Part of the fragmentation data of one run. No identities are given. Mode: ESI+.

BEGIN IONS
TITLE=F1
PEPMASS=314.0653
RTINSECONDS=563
299.1629 8
296.1012 10
296.0770 28
291.0439 4
278.0881 3
278.0787 4
273.0419 54
269.0396 5
269.0322 5
268.0506 15
256.0736 12
253.0340 10
250.0930 5
250.0762 5
248.0856 8
243.0295 5
227.0356 27
227.0237 5
225.0437 6
225.0194 19
211.9751 7
211.9209 4
210.9943 7
199.0099 10
179.0376 8
164.0597 10
161.0333 4
152.0621 7
150.0266 5
143.0141 7
136.0625 100
129.1019 5
127.0366 3
97.0286 15
86.0975 5
70.0671 3
END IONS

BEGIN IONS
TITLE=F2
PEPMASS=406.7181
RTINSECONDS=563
399.2374 6
398.2156 6
398.2031 4
396.7007 7
389.1248 5
382.1973 10
382.1615 5
380.2047 5
370.2167 3
369.2117 6
355.2026 5
342.1832 17
339.1597 4
333.6859 17
330.1746 4
311.1924 7
307.1538 4
285.1755 15
279.1557 5
275.1269 4
272.1373 7
244.1328 20
172.1068 16
171.1126 100
169.0955 5
159.0892 7
155.0817 4
145.0605 6
141.1112 4
70.0672 15
END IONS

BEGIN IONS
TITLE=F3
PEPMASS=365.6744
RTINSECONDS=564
361.1694 33
357.1703 20
356.6959 20
348.0411 20
343.1470 19
339.1711 100
325.1576 38
324.1672 25
316.1635 19
302.1743 43
284.1626 24
268.1409 24
263.9467 28
250.1163 22
242.1115 71
230.1131 48
228.1413 48
198.0860 86
171.1071 41
170.0989 77
155.0820 49
153.1004 20
145.0565 49
120.0658 89
70.0665 45
END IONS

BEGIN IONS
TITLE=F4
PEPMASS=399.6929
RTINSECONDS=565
395.2154 5
390.6898 16
382.1180 11
381.6796 13
353.1515 10
335.1717 12
330.1988 7
329.1971 100
316.1610 7
312.0503 14
295.1499 5
287.1390 15
284.1222 23
282.1494 5
278.1644 21
278.1483 31
273.1715 9
272.1651 20
271.0391 11
269.1477 16
255.1506 9
244.1155 8
230.1146 8
227.0923 27
199.1033 4
187.1274 4
187.0763 6
175.1216 11
169.0625 7
155.0850 24
141.0634 8
129.1042 6
127.0848 7
115.0895 4
101.0753 5
70.0673 15
END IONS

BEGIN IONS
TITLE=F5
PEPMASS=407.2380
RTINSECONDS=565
301.1867 3
279.1252 5
187.1073 4
171.1130 100
163.0584 9
145.0472 12
126.0961 3
85.0306 4
END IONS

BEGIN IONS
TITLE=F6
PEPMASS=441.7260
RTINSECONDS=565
433.1653 63
432.7108 42
398.2087 40
396.1270 100
378.1981 26
377.6961 91
370.2431 52
368.6871 13
350.1169 25
319.1848 48
293.0812 23
265.0974 11
226.1192 20
169.1023 17
153.0632 33
147.0779 67
145.0959 8
70.0663 22
END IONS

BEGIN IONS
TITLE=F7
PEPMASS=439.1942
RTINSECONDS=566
439.1976 100
430.2012 2
422.1856 1
421.6658 3
421.2043 1
421.1732 3
403.2285 1
403.1584 1
381.6741 1
346.1636 8
329.1979 3
315.0886 1
267.1542 1
259.1169 29
227.0901 1
203.0530 9
175.1204 1
159.0757 1
END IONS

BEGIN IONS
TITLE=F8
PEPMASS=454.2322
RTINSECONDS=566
450.2013 33
445.1579 25
437.1349 66
436.7141 59
436.1974 57
436.1620 41
436.1076 84
417.6553 40
415.1520 24
408.1703 24
405.6573 63
394.0960 23
379.1676 38
366.1197 38
362.1393 22
342.2175 22
339.1902 51
333.1679 59
333.1521 36
333.1179 21
329.1949 43
325.1043 21
320.0175 100
286.1435 81
284.1368 26
275.0896 26
263.9457 33
195.1223 22
189.0844 42
186.1216 21
129.0711 36
101.0727 25
86.0992 33
70.0687 65
END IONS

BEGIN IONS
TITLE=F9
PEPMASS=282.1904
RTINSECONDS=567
282.1896 82
266.0388 53
266.0216 80
264.1196 79
236.1092 100
223.1134 73
195.1081 45
194.9741 91
167.0962 95
151.0363 100
86.0956 75
END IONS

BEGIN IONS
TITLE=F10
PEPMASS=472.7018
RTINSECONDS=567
457.2495 22
454.7132 22
428.1533 48
415.1531 42
410.1234 26
392.0928 20
379.1635 15
355.1547 16
300.1152 27
299.1066 42
281.1012 22
276.1161 100
274.1029 20
258.1150 41
258.0966 29
245.1195 15
242.1202 15
187.1090 57
187.0697 18
171.0835 14
155.0779 28
145.0575 19
143.0759 13
129.0680 16
70.0666 21
END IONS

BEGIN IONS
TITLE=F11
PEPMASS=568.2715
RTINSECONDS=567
568.2753 100
551.2592 2
550.2906 1
550.2410 1
519.7485 1
511.2758 5
511.2500 9
511.2248 1
493.2558 5
493.2352 6
475.2241 1
465.2515 2
422.2093 1
414.2054 25
339.1833 1
339.1664 2
325.1481 7
325.1286 1
286.1388 1
268.1249 6
250.1541 1
250.1228 4
244.1325 12
226.1236 2
171.0728 1
169.0966 3
155.0788 6
141.0968 1
127.0865 6
END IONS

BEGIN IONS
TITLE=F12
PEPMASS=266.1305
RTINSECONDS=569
257.1304 9
249.1344 9
248.1259 6
248.1009 67
246.1859 9
232.1512 9
226.0258 6
225.1052 9
222.0894 21
220.1038 9
220.0850 9
220.0661 9
210.1019 9
208.0163 20
202.1077 8
201.1111 6
187.0667 8
177.9933 100
174.0065 5
173.0986 8
173.0128 16
162.0838 5
159.9971 7
159.9846 31
158.9753 25
157.0908 7
143.1218 12
143.0813 17
140.0648 16
131.9939 9
131.9825 12
129.1097 7
116.9601 6
86.0611 8
84.0808 14
72.0849 10
END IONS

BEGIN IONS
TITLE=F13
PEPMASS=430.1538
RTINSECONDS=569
421.2352 5
412.2258 7
412.1513 15
412.1336 8
394.1340 42
351.0818 3
346.1483 3
342.0322 5
338.0685 25
325.2006 8
325.1797 6
302.1783 8
297.1966 5
286.1408 12
268.1646 16
260.1183 5
260.0046 3
259.1099 3
258.1555 3
244.1366 6
242.1488 7
242.1043 3
240.1699 14
230.1134 5
203.1005 5
189.0876 100
187.0672 5
183.1402 3
155.0821 23
127.0862 4
86.0961 10
END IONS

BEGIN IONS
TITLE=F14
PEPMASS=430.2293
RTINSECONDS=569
430.2353 54
421.2077 5
412.2373 7
412.2072 4
412.1490 21
394.1316 58
373.2129 10
356.0754 4
342.0084 4
338.0749 24
337.1339 4
337.0445 5
325.1997 5
325.1854 4
297.1920 9
286.1409 16
276.1527 5
268.1641 14
260.1167 3
258.1472 4
250.1453 3
244.1352 7
242.1491 5
242.1157 3
240.1742 10
230.1155 6
204.0771 4
203.1036 9
189.1252 3
189.0881 100
155.0827 14
129.1012 3
127.0842 3
86.0962 9
86.0612 6
70.0660 5
END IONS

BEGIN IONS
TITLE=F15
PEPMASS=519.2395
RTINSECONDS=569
510.7514 5
501.2313 34
501.1927 5
492.2188 3
483.2232 6
461.1788 4
430.1944 21
415.0352 25
402.2065 6
384.2159 4
375.1968 25
373.1683 12
355.1577 7
343.1850 6
341.0327 9
341.0127 7
327.1691 3
326.9685 24
286.1403 7
283.0829 4
281.0527 100
262.1039 62
258.1490 14
244.0917 11
230.1533 6
229.1153 3
226.0810 4
223.0841 3
221.0916 7
221.0734 7
198.0797 4
173.0568 11
149.0438 5
147.0651 12
145.0605 4
86.0967 8
END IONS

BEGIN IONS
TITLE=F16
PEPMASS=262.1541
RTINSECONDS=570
254.1642 6
245.0938 100
243.1544 49
221.0266 5
220.1162 8
218.0623 5
204.0427 10
204.0164 31
204.0055 27
198.1062 28
198.0931 19
197.1045 8
188.9818 22
185.1049 4
176.9880 9
175.1194 11
173.9859 21
172.9973 9
171.0986 18
170.0538 12
169.9619 19
160.0152 15
159.0997 9
159.0823 7
158.9763 29
158.9654 8
158.0050 51
157.9936 11
157.9735 11
144.0685 11
133.1038 4
132.0805 9
86.0963 5
84.0436 21
70.0647 9
END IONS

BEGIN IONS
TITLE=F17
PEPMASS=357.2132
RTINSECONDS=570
357.2080 100
348.1702 25
339.2883 14
339.1506 24
329.2012 13
316.0788 25
312.1703 10
311.0714 34
302.1928 13
299.1017 16
299.0846 10
293.0541 26
285.1562 50
275.0291 19
272.1610 15
272.0973 11
271.0367 30
270.0617 23
270.0396 12
269.1185 10
269.0434 11
268.9969 54
268.1355 20
259.1184 40
249.1476 21
241.0854 13
213.9632 11
188.0812 10
187.0709 23
180.9829 16
173.0883 11
169.0944 11
159.0756 40
129.1064 13
115.0374 11
70.0682 17
END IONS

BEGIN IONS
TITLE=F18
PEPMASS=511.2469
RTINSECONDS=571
511.2502 100
502.2065 2
494.2376 3
493.2798 2
493.2372 7
493.2076 3
457.1860 2
454.2460 5
454.2223 5
422.1978 4
408.0371 2
391.1460 1
383.1486 1
365.1681 1
357.1755 19
349.1472 1
341.1151 3
341.0482 2
325.1695 2
325.1475 11
323.1453 2
311.0526 2
297.1600 1
295.0417 2
275.1108 1
268.1310 5
250.1228 2
240.1005 2
228.1027 1
220.9763 1
189.0835 1
187.1072 11
171.0737 3
155.0796 12
127.0883 8
70.0676 1
END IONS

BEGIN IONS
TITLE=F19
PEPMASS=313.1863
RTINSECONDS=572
304.6740 6
295.2303 7
295.1138 9
290.0485 6
285.2771 6
277.1124 9
275.0787 11
273.0812 9
273.0744 12
272.0700 7
272.0418 26
271.0478 6
268.1321 6
267.0666 7
257.2606 8
257.2407 6
255.0679 100
244.1627 6
228.1466 10
228.0532 20
223.0674 8
209.0646 8
208.1079 6
201.1193 6
187.0771 12
171.1165 11
156.0756 6
155.0809 12
149.0236 36
147.1170 6
142.9432 8
127.0854 9
91.0548 20
84.0466 6
72.0800 7
70.0692 7
END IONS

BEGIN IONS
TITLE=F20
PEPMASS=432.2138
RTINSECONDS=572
418.2056 21
414.2281 12
414.2083 15
414.1466 12
413.2199 10
412.1779 15
411.1988 21
405.1867 40
396.1963 13
390.2192 10
390.1914 47
386.2059 45
386.0858 31
362.2051 11
347.6706 29
321.1834 12
320.6792 18
311.9641 13
310.0619 12
297.1446 17
297.0439 18
286.1356 11
284.0466 30
279.1381 10
270.1852 23
269.1502 56
266.1266 44
260.1330 10
251.1382 32
249.1246 26
224.1360 11
221.1299 92
189.0898 13
171.1141 100
171.0771 12
143.1179 23
END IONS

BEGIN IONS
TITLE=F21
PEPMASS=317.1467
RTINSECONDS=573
299.1675 4
272.0384 4
271.2641 10
271.0372 6
259.1171 100
229.2121 4
229.1153 3
189.1279 3
183.1119 4
155.0858 3
127.0879 4
END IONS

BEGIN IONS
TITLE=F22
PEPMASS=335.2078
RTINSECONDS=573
335.2114 100
327.7098 24
319.1835 30
317.1518 13
302.1836 24
299.1938 16
290.1631 13
289.0498 18
277.1351 18
277.1197 89
275.0722 13
271.0842 19
260.9984 12
251.1548 34
244.1483 14
244.1307 28
237.1348 19
207.0698 94
201.1295 15
190.1224 12
171.1152 20
163.0687 12
145.0513 21
133.0497 13
129.1016 12
127.0397 18
110.0697 18
98.9835 18
72.0828 15
END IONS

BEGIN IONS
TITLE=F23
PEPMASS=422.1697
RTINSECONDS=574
412.1577 25
405.1758 31
404.2520 19
404.1909 12
394.2010 31
386.1977 18
386.0684 51
377.1894 12
330.0171 6
329.1810 81
325.1534 100
304.1165 32
298.0551 5
297.1564 32
284.0381 5
231.1037 14
212.1070 13
171.1071 18
171.0796 42
155.0809 56
142.0482 11
129.1021 23
128.0747 14
127.0838 10
END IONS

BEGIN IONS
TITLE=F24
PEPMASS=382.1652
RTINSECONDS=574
365.1374 18
354.2526 31
354.2183 44
341.0685 22
341.0468 43
336.0802 13
336.0560 47
333.6766 13
304.1740 16
290.0510 100
284.1143 36
281.1573 16
277.0255 16
272.1534 16
272.0324 15
269.1667 12
263.1038 15
262.0136 61
251.1568 60
235.1045 32
223.1501 39
217.0938 10
197.9707 17
188.0096 26
187.0541 13
183.1003 13
173.1294 23
171.0840 28
169.9720 34
156.0766 12
143.9485 11
141.1053 11
130.0614 20
129.1018 24
110.0830 12
84.0811 19
END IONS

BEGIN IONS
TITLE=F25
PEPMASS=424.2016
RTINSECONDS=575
424.2060 100
415.2551 7
415.1761 4
411.2192 3
406.1662 4
394.1264 6
385.1337 4
339.1529 6
333.1729 4
332.1449 6
330.6950 4
327.1613 6
320.0109 5
311.1270 24
304.0190 6
290.0513 5
277.1580 20
277.1189 10
262.1374 6
256.0032 6
249.1626 19
249.1204 5
240.1391 8
235.0949 4
215.9744 5
197.9623 4
189.0840 4
185.9673 6
171.1077 4
148.0617 5
145.1001 4
136.0753 14
END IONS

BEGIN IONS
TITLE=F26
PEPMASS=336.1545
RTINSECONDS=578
315.1710 45
311.1732 31
290.0698 10
290.0464 34
284.1298 9
283.1351 10
278.1272 19
276.0924 11
268.1307 25
262.0101 24
248.0324 10
243.9628 11
234.0161 9
230.0210 13
226.1217 22
225.9556 12
215.9734 24
213.9948 10
197.9630 100
188.0123 19
187.0727 33
186.9689 17
185.9598 32
173.9617 9
171.0789 22
169.9660 33
169.0966 10
159.9463 29
159.0759 42
157.9685 9
155.0827 12
147.0763 34
141.0673 28
90.0558 14
70.0671 13
END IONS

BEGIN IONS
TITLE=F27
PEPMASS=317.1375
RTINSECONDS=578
317.1356 17
271.2656 12
271.0339 18
260.1916 3
259.1135 100
256.9858 3
255.0641 3
244.0353 3
241.0712 3
241.0318 3
189.1341 6
155.0830 4
127.0886 8
116.0691 3
END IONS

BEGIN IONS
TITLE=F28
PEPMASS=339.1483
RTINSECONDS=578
323.1795 15
321.1473 18
307.1311 11
307.1039 9
293.0553 67
282.0638 8
264.9920 8
263.0476 10
261.1392 8
253.1351 14
251.1032 10
244.1660 100
233.0399 14
226.1550 18
220.9976 35
218.9857 41
200.9704 15
195.0834 11
193.0893 14
188.9689 18
176.9699 25
171.1113 40
169.0974 90
162.9614 8
155.0803 32
147.1168 8
141.1025 41
129.0992 20
127.0847 46
72.0820 51
70.0663 20
END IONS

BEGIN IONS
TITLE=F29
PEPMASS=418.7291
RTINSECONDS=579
418.7285 100
410.2040 10
410.1672 7
379.2343 6
373.0583 23
355.1735 9
344.1877 6
337.1711 8
325.1787 8
315.0629 6
311.1609 6
288.1324 6
283.1530 8
247.1096 10
226.1194 19
212.1455 13
202.1085 6
186.1192 6
155.0829 24
149.0282 5
142.9484 9
129.1034 13
70.0662 20
END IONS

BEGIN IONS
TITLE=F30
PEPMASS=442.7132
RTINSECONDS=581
426.2111 11
425.1800 25
415.2028 21
414.1997 100
397.1450 20
372.2315 10
369.0368 18
359.1203 11
355.0762 9
325.1336 16
308.1750 14
301.1888 16
272.1293 11
256.1003 9
254.1091 13
245.1190 23
244.1320 46
242.1207 12
242.1078 10
226.1155 11
207.0655 10
199.0715 12
189.0871 10
171.0795 22
155.0821 17
143.0810 10
129.0678 14
86.0610 9
END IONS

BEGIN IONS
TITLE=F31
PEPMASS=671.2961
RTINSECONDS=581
543.2374 5
525.2316 3
485.2369 100
396.1899 4
339.1690 10
315.1689 13
311.1767 4
END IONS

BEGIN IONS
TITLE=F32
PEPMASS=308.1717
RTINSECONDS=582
305.0947 13
299.1717 77
290.1666 25
290.1486 27
276.1655 54
268.1543 19
267.1629 16
262.1388 31
262.0179 32
241.1326 15
240.1474 20
233.0748 24
229.1713 23
229.1542 93
227.1145 14
225.1209 20
223.0966 72
197.1680 18
195.0798 28
179.0394 21
175.1165 21
171.1116 34
169.9672 32
165.0590 17
132.1022 39
129.1022 100
127.0874 20
86.0988 42
84.0802 18
84.0443 21
70.0657 51
END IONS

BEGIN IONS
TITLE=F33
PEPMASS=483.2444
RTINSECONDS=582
483.2429 100
474.6930 7
474.2216 5
474.1868 3
469.2376 6
465.1995 10
465.1800 10
451.2240 3
441.2174 4
439.2222 4
431.6619 3
425.1790 3
425.1608 3
411.2038 3
403.1736 4
368.1696 5
368.1561 6
347.1965 3
324.1729 3
321.1338 4
313.0572 36
312.0713 3
307.0377 4
303.1319 12
293.0438 3
281.1256 4
275.0872 8
255.0679 20
240.0997 6
227.1050 3
226.1154 3
212.1004 3
187.1065 3
171.0759 5
129.1014 4
70.0671 3
END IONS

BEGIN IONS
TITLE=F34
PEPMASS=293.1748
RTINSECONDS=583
293.1723 31
253.0916 11
247.1555 6
247.0779 7
245.1781 20
245.1674 21
244.1637 48
235.1772 5
235.0922 5
235.0209 20
233.0820 13
231.1175 14
227.1615 22
226.1567 11
208.1234 43
189.9832 16
188.9890 7
175.9832 6
172.1134 11
171.1108 25
171.0768 14
159.9726 7
159.0324 7
158.9648 6
157.0955 9
144.1279 42
143.1175 100
129.1188 5
129.1026 17
86.0974 18
84.0802 5
72.0850 7
70.0655 6
END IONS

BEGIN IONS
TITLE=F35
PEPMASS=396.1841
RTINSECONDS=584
388.1920 33
387.2400 12
387.2238 12
378.1812 29
374.2089 11
368.2144 23
367.2003 11
366.7068 29
364.1301 11
349.1464 11
345.2283 20
332.1698 18
331.9973 14
320.0152 14
297.1113 100
296.1132 14
279.0944 37
259.1404 16
251.0990 12
244.1654 32
226.1530 17
215.1019 80
203.1087 17
187.1071 62
182.0816 89
169.0984 42
165.0524 17
147.1100 13
142.0848 14
136.0739 19
129.1030 24
86.0620 11
84.0816 17
72.0817 18
70.0664 35
END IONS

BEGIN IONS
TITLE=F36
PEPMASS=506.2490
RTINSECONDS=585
506.2469 100
497.2484 12
488.2461 9
488.2005 14
483.2157 13
478.2034 19
470.2455 18
442.2172 10
412.1940 14
404.0795 10
401.9769 9
386.0801 60
363.6726 11
354.2118 11
349.1566 10
343.1680 25
338.0560 41
336.0815 9
327.1319 11
318.1295 21
310.0538 9
299.1359 12
297.0544 11
290.0518 13
287.1414 11
286.1414 49
284.0404 53
260.1192 10
226.1161 22
215.9739 16
189.0888 45
187.0676 10
185.9737 12
147.0776 10
70.0689 20
END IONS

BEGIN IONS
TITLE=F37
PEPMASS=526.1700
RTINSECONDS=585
526.1677 6
520.6157 4
491.1971 5
462.1131 7
452.0963 15
378.0309 70
374.0827 7
360.0199 24
360.0028 11
350.0720 7
342.0161 5
332.0666 7
324.1455 7
319.0033 7
318.0075 6
316.9975 6
311.9948 8
301.9998 7
300.0003 4
290.0518 9
289.0055 12
287.9944 22
276.9995 16
275.9937 100
271.9963 18
259.9975 4
250.1195 4
244.1203 5
242.0298 5
239.9762 5
223.9718 4
215.9723 5
199.1132 4
187.1069 5
185.9624 13
169.9659 5
END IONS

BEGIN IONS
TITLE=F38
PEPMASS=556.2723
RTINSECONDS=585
538.2623 26
520.2554 7
485.2421 14
485.2222 7
483.2436 4
476.1873 5
467.2252 7
449.2143 9
428.2167 100
412.2111 4
410.2089 11
370.1792 63
352.1635 41
342.1817 7
341.1628 8
341.1457 7
331.1492 5
325.1512 4
323.1236 4
313.1540 15
311.0827 4
299.1309 4
295.1472 15
268.1270 5
255.1085 9
244.1277 24
242.1171 9
226.1181 6
224.1031 5
187.1084 38
185.0923 4
171.0717 4
167.0824 5
155.0792 5
136.0642 17
70.0654 4
END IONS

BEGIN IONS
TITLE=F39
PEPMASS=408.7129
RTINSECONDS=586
408.7130 27
391.1897 10
388.2318 10
381.1906 7
365.1941 10
335.1576 7
329.1920 14
321.0881 23
318.1208 16
287.1711 9
286.1568 9
283.1752 13
275.0787 22
270.1370 8
258.1092 8
240.1480 8
237.1337 8
221.0772 7
201.1303 12
189.0910 7
181.0785 15
173.1261 100
173.0558 21
172.1218 10
171.1083 8
166.0715 10
157.1095 6
143.1102 8
129.1020 12
106.0500 9
70.0686 8
END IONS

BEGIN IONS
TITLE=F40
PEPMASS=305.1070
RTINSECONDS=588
305.1113 100
299.1432 2
287.1604 2
286.1399 3
259.2572 1
259.2383 5
259.2010 3
259.1118 13
244.1388 5
239.0155 2
237.1422 3
229.1524 8
227.1310 2
227.1161 2
226.1250 2
217.1477 9
217.0646 2
213.0300 10
201.0295 3
199.1062 2
195.0726 3
191.0988 2
189.1294 14
189.0301 4
183.0199 2
171.1082 5
161.1278 4
155.0177 7
146.0737 3
143.0163 2
141.0056 2
129.0996 2
128.9988 5
112.0874 2
84.0772 2
70.0695 4
END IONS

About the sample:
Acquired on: TripleTOF 5600
Sample: method: TripleTOF 5600+ positive, Phenyl-Hexyl nanoLC; run type: medium control; treatment: 1 M NaCl (optimal); material: culture medium
Title: Untargeted Metabolomics of cell-free extracts from Aspergillus sydowii grown under low- and high-salt conditions
